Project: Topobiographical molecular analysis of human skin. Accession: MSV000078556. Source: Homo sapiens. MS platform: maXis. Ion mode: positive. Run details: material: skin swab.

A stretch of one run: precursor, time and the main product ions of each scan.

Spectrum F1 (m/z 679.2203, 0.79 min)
<peaks>
337.1017 | 52.1
338.1028 | 25.4
365.1330 | 100.0
366.1369 | 47.4
367.1445 | 5.8
374.7231 | 4.6
508.9658 | 4.1
</peaks>

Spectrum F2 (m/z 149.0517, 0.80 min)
<peaks>
91.0500 | 16.1
101.0560 | 17.8
105.0307 | 100.0
119.0682 | 21.2
121.0637 | 19.5
121.0965 | 17.8
131.9490 | 16.9
131.9970 | 19.5
147.0783 | 17.8
</peaks>

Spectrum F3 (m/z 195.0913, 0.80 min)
<peaks>
97.0259 | 6.4
105.0311 | 100.0
106.0354 | 27.2
123.0427 | 46.9
124.0437 | 6.4
130.0195 | 4.9
131.0690 | 5.1
134.0308 | 5.4
149.9615 | 4.9
153.0523 | 5.4
172.9639 | 5.4
177.0904 | 5.4
178.0923 | 9.5
193.0887 | 5.6
</peaks>

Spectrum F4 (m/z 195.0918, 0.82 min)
<peaks>
105.0319 | 100.0
106.0348 | 10.9
117.0549 | 4.7
123.0423 | 16.3
177.0854 | 8.4
</peaks>

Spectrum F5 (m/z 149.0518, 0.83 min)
<peaks>
88.9901 | 9.4
105.0322 | 100.0
106.0344 | 12.0
107.0421 | 8.5
109.0175 | 12.9
111.0425 | 8.9
113.0586 | 8.5
121.0615 | 10.7
130.0082 | 10.3
132.0051 | 9.8
</peaks>

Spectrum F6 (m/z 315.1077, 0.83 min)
<peaks>
105.0321 | 40.6
149.0570 | 100.0
150.0597 | 8.3
151.0608 | 6.3
177.0885 | 62.1
178.0919 | 13.5
313.1597 | 19.0
</peaks>

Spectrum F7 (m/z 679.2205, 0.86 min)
<peaks>
163.0730 | 4.9
337.1006 | 75.2
338.1048 | 23.4
339.1032 | 5.2
365.1324 | 100.0
366.1375 | 31.6
367.1369 | 12.9
</peaks>

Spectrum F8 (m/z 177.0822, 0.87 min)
<peaks>
97.0638 | 13.0
97.9642 | 4.6
101.0560 | 4.4
105.0321 | 100.0
105.0683 | 4.2
106.0350 | 10.1
110.9775 | 5.5
116.9777 | 4.6
119.0465 | 4.4
122.9104 | 4.6
123.0418 | 30.8
123.0812 | 5.1
128.9539 | 4.6
129.0209 | 5.3
130.9993 | 5.1
134.0538 | 5.1
135.0201 | 6.6
135.9434 | 5.1
141.0901 | 18.2
141.1099 | 5.7
146.9530 | 4.2
147.0807 | 4.8
153.0400 | 5.5
153.9513 | 4.4
156.0503 | 5.7
158.0028 | 14.1
158.9653 | 6.2
158.9997 | 4.6
159.0978 | 4.4
160.0519 | 4.6
161.9717 | 4.4
162.1033 | 4.6
163.1313 | 5.9
165.0461 | 4.6
167.0589 | 6.4
175.1041 | 5.3
</peaks>

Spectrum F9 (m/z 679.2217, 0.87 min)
<peaks>
337.1026 | 62.2
338.1039 | 16.7
365.1340 | 100.0
366.1357 | 22.2
</peaks>

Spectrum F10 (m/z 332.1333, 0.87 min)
<peaks>
105.0313 | 21.5
106.0364 | 4.5
149.0578 | 100.0
150.0602 | 17.0
</peaks>

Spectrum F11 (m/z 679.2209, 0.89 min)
<peaks>
337.1022 | 50.5
338.1039 | 15.7
365.1328 | 100.0
366.1334 | 26.1
367.1419 | 6.5
</peaks>

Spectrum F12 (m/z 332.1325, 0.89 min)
<peaks>
105.0317 | 24.7
149.0579 | 100.0
150.0603 | 10.1
</peaks>

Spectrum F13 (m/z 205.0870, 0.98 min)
<peaks>
91.0545 | 7.0
96.9535 | 5.4
105.0332 | 11.9
106.0468 | 6.2
113.0967 | 6.2
115.0536 | 6.2
116.9732 | 5.4
117.0536 | 10.2
117.0893 | 7.0
118.0630 | 9.7
119.0704 | 5.4
121.9777 | 5.7
123.1155 | 7.0
125.0578 | 7.3
126.9547 | 6.2
128.0210 | 5.9
132.0788 | 7.8
139.9762 | 5.4
140.0727 | 7.8
141.9591 | 5.4
142.0643 | 11.1
144.0779 | 27.8
145.0624 | 7.6
145.0869 | 5.9
146.0576 | 24.3
151.0714 | 5.9
153.9835 | 6.5
159.0912 | 11.9
163.9374 | 11.1
170.0542 | 5.9
171.1021 | 7.0
178.9986 | 6.2
187.1050 | 7.8
187.1322 | 5.9
188.0690 | 100.0
189.0721 | 26.1
</peaks>

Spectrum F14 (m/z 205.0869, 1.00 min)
<peaks>
115.0525 | 5.9
117.0548 | 6.8
118.0628 | 12.9
143.0701 | 4.3
144.0792 | 8.2
146.0578 | 22.4
159.0892 | 5.2
188.0689 | 100.0
189.0708 | 13.7
</peaks>

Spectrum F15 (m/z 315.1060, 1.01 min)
<peaks>
105.0312 | 29.3
149.0584 | 100.0
150.0600 | 7.2
177.0889 | 42.5
178.0924 | 4.6
313.1561 | 6.8
</peaks>

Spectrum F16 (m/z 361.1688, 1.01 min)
<peaks>
105.0323 | 25.6
163.0733 | 100.0
164.0758 | 14.4
</peaks>

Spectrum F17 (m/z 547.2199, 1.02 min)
<peaks>
114.0990 | 5.7
118.0638 | 18.4
130.0558 | 5.7
131.0690 | 7.4
132.0790 | 10.2
143.0703 | 5.7
144.0813 | 13.3
146.0578 | 37.4
147.0611 | 7.6
153.0524 | 5.4
159.0873 | 7.9
170.0562 | 4.8
177.1252 | 5.7
185.1224 | 5.9
187.1159 | 7.4
188.0684 | 74.8
189.0719 | 6.5
205.0955 | 100.0
206.0974 | 10.5
217.0831 | 5.9
220.9877 | 5.7
249.0555 | 5.4
261.0439 | 7.4
262.1211 | 7.1
273.1400 | 6.5
310.0171 | 5.9
334.0963 | 5.4
337.1030 | 5.9
338.1028 | 5.4
361.0868 | 5.7
413.8979 | 5.4
433.0894 | 7.6
461.1260 | 6.5
470.9977 | 5.4
526.9990 | 7.9
527.4941 | 5.7
</peaks>

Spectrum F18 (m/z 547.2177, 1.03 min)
<peaks>
118.0625 | 8.1
132.0770 | 5.0
146.0572 | 30.1
163.0735 | 5.7
185.0006 | 4.1
188.0678 | 63.4
189.0686 | 6.3
205.0942 | 100.0
206.0986 | 21.9
320.9246 | 4.1
337.1051 | 22.6
338.1069 | 7.8
526.9975 | 6.8
</peaks>

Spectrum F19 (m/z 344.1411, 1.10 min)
<peaks>
105.0313 | 39.7
106.0350 | 10.3
163.0733 | 100.0
164.0769 | 6.6
183.0968 | 5.7
327.0764 | 4.1
</peaks>

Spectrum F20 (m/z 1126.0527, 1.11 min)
<peaks>
132.0770 | 4.2
144.0767 | 7.0
146.0591 | 8.5
153.0277 | 5.0
159.0923 | 5.2
187.8809 | 4.4
188.0673 | 58.3
189.0719 | 11.3
190.0774 | 4.1
205.0951 | 100.0
206.0660 | 4.1
206.1007 | 19.2
285.1304 | 4.1
611.9727 | 4.1
616.0715 | 4.1
623.9427 | 5.2
677.9998 | 4.4
789.9935 | 7.4
922.0084 | 27.9
923.0115 | 9.6
944.0008 | 5.7
1026.0302 | 4.8
</peaks>

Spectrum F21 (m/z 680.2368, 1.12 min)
<peaks>
337.1028 | 49.8
338.1043 | 17.5
365.1327 | 100.0
366.1369 | 22.2
</peaks>

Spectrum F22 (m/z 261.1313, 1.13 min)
<peaks>
98.9486 | 11.9
105.0011 | 12.5
105.0288 | 18.8
111.0802 | 18.8
112.0420 | 16.9
113.0607 | 13.7
130.0474 | 15.6
132.0988 | 100.0
133.1049 | 13.7
135.0432 | 17.5
143.1072 | 14.4
145.0480 | 11.9
157.1002 | 11.9
170.1101 | 12.5
171.9822 | 11.9
173.9931 | 13.7
180.0904 | 15.6
186.0730 | 13.1
191.0718 | 13.7
198.0208 | 13.7
198.1071 | 38.8
199.1106 | 13.1
201.1102 | 11.9
202.1067 | 13.7
207.1004 | 12.5
227.1119 | 13.1
231.0871 | 15.0
241.1374 | 12.5
242.0273 | 12.5
243.1177 | 14.4
243.7532 | 14.4
244.1202 | 25.0
245.0711 | 14.4
253.0877 | 12.5
259.0369 | 12.5
259.1649 | 15.0
</peaks>

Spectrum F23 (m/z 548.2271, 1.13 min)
<peaks>
105.0317 | 7.7
116.1232 | 5.6
118.0630 | 13.3
126.0558 | 6.5
132.0777 | 17.7
133.0796 | 6.8
144.0792 | 14.5
146.0577 | 30.4
147.0576 | 13.0
149.0524 | 5.6
163.0740 | 8.0
188.0674 | 90.3
189.0718 | 12.4
205.0953 | 100.0
206.0999 | 25.1
233.0732 | 10.3
237.0885 | 7.7
237.1222 | 6.8
238.2225 | 6.5
249.1558 | 7.7
267.1599 | 7.4
279.0863 | 5.9
287.9472 | 5.9
337.1013 | 38.4
338.1068 | 7.1
340.9226 | 5.9
348.1037 | 6.5
365.1264 | 11.2
365.1821 | 5.9
366.1744 | 8.0
471.4939 | 7.1
487.0492 | 5.9
508.9924 | 7.1
517.2338 | 5.9
527.0056 | 7.4
531.5062 | 7.1
</peaks>

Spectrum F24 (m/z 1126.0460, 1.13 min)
<peaks>
115.0545 | 6.1
117.0506 | 5.5
133.0773 | 5.5
146.0586 | 36.2
170.0531 | 11.0
188.0681 | 54.2
189.0718 | 21.4
205.0951 | 100.0
206.0952 | 9.9
321.1027 | 5.5
393.0020 | 7.5
460.9551 | 5.8
464.9548 | 6.4
497.9293 | 6.7
566.9404 | 5.5
575.6126 | 6.7
677.9764 | 6.1
706.7552 | 7.0
856.9635 | 5.8
904.5453 | 6.1
922.0086 | 56.2
922.9931 | 6.4
963.6120 | 5.5
</peaks>

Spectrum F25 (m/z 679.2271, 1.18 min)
<peaks>
337.1014 | 68.9
338.1051 | 10.0
365.1330 | 100.0
366.1364 | 24.7
</peaks>

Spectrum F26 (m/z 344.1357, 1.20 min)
<peaks>
105.0318 | 35.0
163.0734 | 100.0
164.0759 | 15.2
183.0956 | 11.6
</peaks>

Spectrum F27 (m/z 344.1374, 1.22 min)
<peaks>
105.0313 | 58.2
106.0360 | 7.8
163.0736 | 100.0
164.0763 | 13.7
165.0793 | 6.3
183.0980 | 12.7
</peaks>

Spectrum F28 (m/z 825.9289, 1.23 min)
<peaks>
163.0769 | 58.8
183.0965 | 73.5
429.1224 | 64.7
464.5007 | 55.9
487.0758 | 55.9
511.1794 | 64.7
517.0668 | 55.9
540.1677 | 64.7
552.6269 | 55.9
581.2599 | 94.1
614.1141 | 61.8
635.3268 | 44.1
665.3819 | 41.2
822.0426 | 50.0
823.0002 | 100.0
</peaks>

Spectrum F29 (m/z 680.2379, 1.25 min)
<peaks>
337.1013 | 52.9
338.1078 | 7.9
339.1046 | 5.3
365.1322 | 100.0
366.1367 | 17.9
</peaks>

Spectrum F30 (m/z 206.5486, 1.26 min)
<peaks>
117.0592 | 6.2
118.0621 | 14.1
119.0667 | 5.8
132.0793 | 11.2
142.0633 | 6.0
144.0778 | 6.6
146.0567 | 7.7
147.0642 | 5.2
159.0890 | 7.9
160.9882 | 7.6
170.0557 | 5.2
184.9655 | 4.4
186.9597 | 6.2
188.0681 | 100.0
189.0722 | 22.4
198.0964 | 5.4
</peaks>

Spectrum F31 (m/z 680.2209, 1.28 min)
<peaks>
337.1029 | 50.0
338.1029 | 22.1
365.1336 | 100.0
366.1365 | 30.0
367.1381 | 5.5
</peaks>

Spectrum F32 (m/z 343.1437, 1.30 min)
<peaks>
105.0319 | 37.5
163.0736 | 100.0
164.0775 | 14.8
183.0964 | 9.4
</peaks>

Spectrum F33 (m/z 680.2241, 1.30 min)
<peaks>
337.1010 | 61.6
338.1070 | 15.1
365.1335 | 100.0
366.1342 | 10.4
</peaks>

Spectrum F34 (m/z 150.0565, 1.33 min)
<peaks>
105.0324 | 100.0
107.0421 | 16.4
112.0167 | 20.3
121.0265 | 15.6
133.0819 | 14.9
</peaks>

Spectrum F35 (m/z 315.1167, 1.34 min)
<peaks>
105.0314 | 35.6
123.0439 | 6.3
149.0583 | 100.0
150.0613 | 17.7
177.0892 | 35.9
272.2698 | 4.5
313.1593 | 12.6
</peaks>

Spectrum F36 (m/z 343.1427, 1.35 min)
<peaks>
105.0317 | 40.2
106.0350 | 6.7
163.0734 | 100.0
164.0775 | 15.6
183.0976 | 9.5
</peaks>

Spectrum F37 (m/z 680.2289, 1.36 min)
<peaks>
337.1023 | 46.0
338.1057 | 11.4
365.1325 | 100.0
366.1378 | 31.7
367.1332 | 5.0
</peaks>

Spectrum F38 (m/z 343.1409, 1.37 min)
<peaks>
105.0321 | 40.1
163.0731 | 100.0
164.0764 | 14.0
183.0974 | 12.5
</peaks>

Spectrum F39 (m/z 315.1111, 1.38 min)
<peaks>
105.0313 | 30.7
149.0580 | 100.0
150.0602 | 12.5
177.0881 | 38.9
178.0878 | 7.5
313.1566 | 5.8
</peaks>

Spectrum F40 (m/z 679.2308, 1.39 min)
<peaks>
337.1011 | 53.2
338.1061 | 11.9
339.1100 | 4.9
365.1323 | 100.0
366.1334 | 21.8
367.1380 | 5.9
</peaks>
